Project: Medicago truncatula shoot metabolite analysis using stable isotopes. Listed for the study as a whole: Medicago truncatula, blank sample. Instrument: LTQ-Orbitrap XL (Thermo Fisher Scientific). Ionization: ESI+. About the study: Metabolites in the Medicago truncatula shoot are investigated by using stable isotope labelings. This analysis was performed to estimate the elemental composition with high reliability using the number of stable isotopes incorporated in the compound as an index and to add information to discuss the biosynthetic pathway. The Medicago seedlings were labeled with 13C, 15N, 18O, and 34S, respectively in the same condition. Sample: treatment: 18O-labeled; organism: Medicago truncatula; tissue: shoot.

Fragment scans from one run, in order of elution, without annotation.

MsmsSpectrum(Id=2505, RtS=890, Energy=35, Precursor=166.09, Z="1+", productMz=[120.06,121.11,149.01], I=[100,7,4])

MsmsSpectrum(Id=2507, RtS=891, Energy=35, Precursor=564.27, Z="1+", productMz=[166.09,325.02,399.23,435.13,490.20,545.82], I=[100,5,5,6,4,3])

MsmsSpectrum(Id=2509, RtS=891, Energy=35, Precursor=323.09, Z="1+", productMz=[146.08,263.21,305.01], I=[100,2,41])

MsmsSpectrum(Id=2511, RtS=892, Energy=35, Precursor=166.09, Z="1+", productMz=[120.05,121.16,148.98], I=[100,8,4])

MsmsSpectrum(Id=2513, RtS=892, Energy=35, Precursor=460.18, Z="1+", productMz=[166.07,422.17,423.24,425.33,440.25,442.15], I=[100,2,4,2,12,11])

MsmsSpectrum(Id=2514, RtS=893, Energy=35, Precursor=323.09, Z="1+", productMz=[146.06,304.98], I=[100,42])

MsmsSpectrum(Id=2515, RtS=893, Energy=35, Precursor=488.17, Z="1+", productMz=[146.16,260.19,277.17,305.00,323.05,439.36,456.18,470.14,471.23], I=[5,2,3,5,100,7,39,4,5])

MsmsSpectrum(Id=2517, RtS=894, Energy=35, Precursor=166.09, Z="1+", productMz=[120.04,121.11,149.10], I=[100,8,4])

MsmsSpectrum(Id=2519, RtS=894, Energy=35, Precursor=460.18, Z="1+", productMz=[166.13,423.19,425.08,440.24,442.17], I=[100,2,2,9,8])

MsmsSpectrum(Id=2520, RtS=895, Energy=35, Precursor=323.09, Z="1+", productMz=[146.09,303.18,304.96], I=[100,2,32])

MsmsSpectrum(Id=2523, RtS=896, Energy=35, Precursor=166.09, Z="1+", productMz=[120.03,121.05,149.03], I=[100,8,4])

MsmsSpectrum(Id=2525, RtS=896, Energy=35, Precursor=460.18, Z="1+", productMz=[166.09,423.14,440.12,442.14], I=[100,2,10,11])
